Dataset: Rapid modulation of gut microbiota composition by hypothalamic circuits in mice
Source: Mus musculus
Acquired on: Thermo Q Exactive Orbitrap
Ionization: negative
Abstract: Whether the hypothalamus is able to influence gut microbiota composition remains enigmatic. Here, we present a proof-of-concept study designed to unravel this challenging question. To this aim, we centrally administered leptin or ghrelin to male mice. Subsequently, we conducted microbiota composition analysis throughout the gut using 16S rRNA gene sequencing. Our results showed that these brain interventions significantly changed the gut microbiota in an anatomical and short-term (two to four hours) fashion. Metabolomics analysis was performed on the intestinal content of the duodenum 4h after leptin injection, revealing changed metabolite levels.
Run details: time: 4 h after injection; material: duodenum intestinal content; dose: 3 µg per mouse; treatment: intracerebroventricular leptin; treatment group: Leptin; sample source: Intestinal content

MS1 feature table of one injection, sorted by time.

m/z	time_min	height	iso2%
90.9926	24.98	9.6e4	-
235.9263	24.98	8.5e4	-
313.2384	24.98	5.9e4	-
182.8975	24.98	5.4e4	-
317.8305	24.98	5.2e4	-
191.8630	24.98	4.9e4	-
151.0623	24.98	4.7e4	-
214.9541	24.98	4.5e4	-
165.0568	24.98	4.2e4	-
159.0675	24.98	4.2e4	-
208.0549	24.98	3.7e4	-
333.9383	24.98	3.5e4	-
207.8374	24.98	3.5e4	-
159.9874	24.98	3.3e4	-
139.0049	24.98	3.1e4	-
181.0728	25.03	4.4e4	-
220.9626	25.03	3.5e4	-
259.9336	25.03	3.4e4	-
228.0647	25.03	3.1e4	-
182.9975	25.08	1.5e5	-
91.0277	25.14	4.2e5	-
90.9804	25.14	2.7e5	-
197.8086	25.14	2.2e5	-
91.9905	25.14	6.2e4	-
160.0414	25.14	2.7e4	-
187.8697	25.19	8.0e4	-
88.0045	25.19	6.2e4	-
96.0099	25.19	5.5e4	-
138.8614	25.19	4.3e4	-
168.8372	25.24	1.2e5	-
242.8992	25.24	2.5e4	-
224.9091	25.30	1.5e5	-
213.8840	25.30	1.5e5	-
229.0047	25.30	1.1e5	-
332.8950	25.30	4.3e4	-
193.8546	25.30	4.1e4	-
184.9030	25.30	3.0e4	-
197.8528	25.35	1.0e5	-
195.8559	25.35	8.5e4	-
265.8506	25.35	5.0e4	-
221.9031	25.35	4.8e4	-
243.0623	25.35	4.5e4	-
232.9317	25.35	3.5e4	-
185.8460	25.35	3.4e4	-
183.0557	25.35	3.2e4	-
215.8811	25.40	2.0e5	-
182.9970	25.40	1.4e5	-
265.9504	25.40	5.5e4	-
155.0474	25.40	4.6e4	-
327.0946	25.40	3.6e4	-
68.9958	25.46	4.7e5	-
312.0949	25.46	4.1e5	-
188.8623	25.46	3.9e5	-
209.9495	25.46	1.2e5	-
124.8923	25.46	1.1e5	-
240.9023	25.46	1.0e5	-
213.9172	25.46	6.4e4	-
98.0256	25.46	5.4e4	-
113.0257	25.46	4.6e4	-
90.9844	25.46	4.0e4	-
299.9312	25.46	3.4e4	-
333.9385	25.46	2.5e4	-
182.9804	25.51	1.2e5	-
239.9038	25.51	9.7e4	-
91.0278	25.56	4.1e5	-
188.8955	25.56	1.3e5	-
114.0208	25.62	4.2e4	-
175.9820	25.62	2.8e4	-
228.9991	25.67	2.4e5	-
96.9611	25.67	5.8e4	-
187.0984	25.72	4.7e4	-
244.8964	25.72	2.8e4	-
186.8984	25.83	4.2e5	-
207.9191	25.83	2.2e5	-
170.8342	25.83	2.1e5	-
187.8534	25.83	8.3e4	-
115.0161	25.83	6.0e4	-
295.2278	25.83	5.2e4	-
138.0321	25.83	3.9e4	-
163.9093	25.83	3.2e4	-
162.8332	25.83	3.1e4	-
152.9970	25.83	3.1e4	-
214.8915	25.88	6.5e4	-
163.9299	25.88	3.5e4	-
185.0575	25.88	3.5e4	-
138.8613	25.88	3.0e4	-
303.0833	25.94	1.4e5	-
66.0097	25.94	1.2e5	-
187.8707	25.94	1.1e5	-
84.9437	25.94	4.5e4	-
130.9934	25.94	3.6e4	-
190.8556	25.94	3.5e4	-
212.8853	25.99	4.4e5	-
163.8739	25.99	1.5e5	-
146.9731	25.99	8.2e4	-
210.8678	25.99	8.1e4	-
195.9066	25.99	6.0e4	-
183.0049	25.99	4.9e4	-
255.9219	25.99	4.9e4	-
113.0564	25.99	4.2e4	-
159.9662	25.99	3.8e4	-
160.8802	25.99	3.4e4	-
145.8633	26.04	5.7e4	-
142.9973	26.04	5.6e4	-
226.0653	26.04	4.9e4	-
177.0413	26.04	4.7e4	-
68.9958	26.10	4.6e5	-
131.0475	26.10	3.3e4	-
91.0213	26.15	6.3e4	-
144.0465	26.15	5.1e4	-
73.0296	26.15	3.2e4	-
182.9825	26.20	1.4e5	-
183.0005	26.20	8.8e4	-
189.8707	26.20	6.8e4	-
125.8741	26.20	5.4e4	-
155.0475	26.20	3.8e4	-
243.0097	26.20	3.7e4	-
176.0395	26.20	3.5e4	-
275.9058	26.26	9.2e4	-
265.8772	26.26	4.5e4	-
156.0063	26.26	4.3e4	-
221.8427	26.26	4.2e4	-
197.8904	26.31	2.0e5	-
240.9109	26.31	1.2e5	-
170.8850	26.31	1.0e5	-
248.8870	26.31	6.2e4	-
132.0314	26.31	5.7e4	-
91.0285	26.36	3.2e5	-
91.9909	26.36	6.3e4	-
90.9856	26.36	5.9e4	-
238.9319	26.36	4.8e4	-
197.0676	26.36	4.6e4	-
188.8586	26.36	4.3e4	-
417.8727	26.36	4.2e4	-
187.0985	26.36	4.2e4	-
114.0208	26.36	4.1e4	-
153.9011	26.36	3.7e4	-
157.9717	26.36	3.5e4	-
247.9888	26.36	3.2e4	-
90.9805	26.42	3.1e5	-
168.8880	26.42	2.3e5	-
185.8459	26.42	4.5e4	-
137.0468	26.42	3.7e4	-
160.0626	26.42	3.5e4	-
213.9114	26.47	5.7e4	-
236.9536	26.47	5.5e4	-
164.9580	26.47	4.0e4	-
139.8738	26.47	3.6e4	-
209.9348	26.47	3.4e4	-
173.0829	26.47	3.0e4	-
173.0576	26.47	2.8e4	-
182.9817	26.52	1.6e5	-
92.0107	26.52	8.7e4	-
403.3066	26.52	7.6e4	-
187.9351	26.52	6.6e4	-
178.9213	26.52	5.0e4	-
325.2384	26.52	3.9e4	-
162.8330	26.58	4.7e4	-
312.9289	26.58	4.1e4	-
141.8691	26.63	4.5e5	-
187.8531	26.63	9.2e4	-
304.2363	26.63	4.5e4	-
266.9250	26.63	4.5e4	-
192.0344	26.63	4.3e4	-
138.8614	26.63	3.8e4	-
174.8295	26.63	3.6e4	-
116.9299	26.68	2.0e5	-
187.8549	26.68	6.5e4	-
195.9065	26.68	5.2e4	-
132.0679	26.68	4.8e4	-
228.0646	26.68	3.2e4	-
161.8768	26.74	6.6e5	-
68.9958	26.74	6.3e5	-
90.9814	26.74	3.6e5	-
452.3016	26.74	1.6e5	-
172.9587	26.74	1.3e5	-
90.9913	26.74	1.0e5	-
286.9119	26.74	4.4e4	-
164.8331	26.74	4.3e4	-
219.0150	26.74	4.2e4	-
400.2790	26.74	4.1e4	-
156.0675	26.74	3.8e4	-
166.8340	26.79	2.4e5	-
190.8595	26.79	2.2e5	-
199.8875	26.79	8.5e4	-
142.9829	26.79	8.2e4	-
114.9911	26.79	5.7e4	-
160.8363	26.79	4.5e4	-
134.0189	26.79	4.0e4	-
113.0257	26.79	3.9e4	-
363.8347	26.79	3.2e4	-
238.8586	26.85	3.3e4	-
164.9389	26.90	4.0e4	-
142.9973	26.90	3.7e4	-
192.0675	27.01	5.1e4	-
280.8540	27.01	4.3e4	-
90.9804	27.06	3.2e5	-
104.9551	27.06	1.4e5	-
146.9610	27.06	8.5e4	-
322.8388	27.06	5.7e4	-
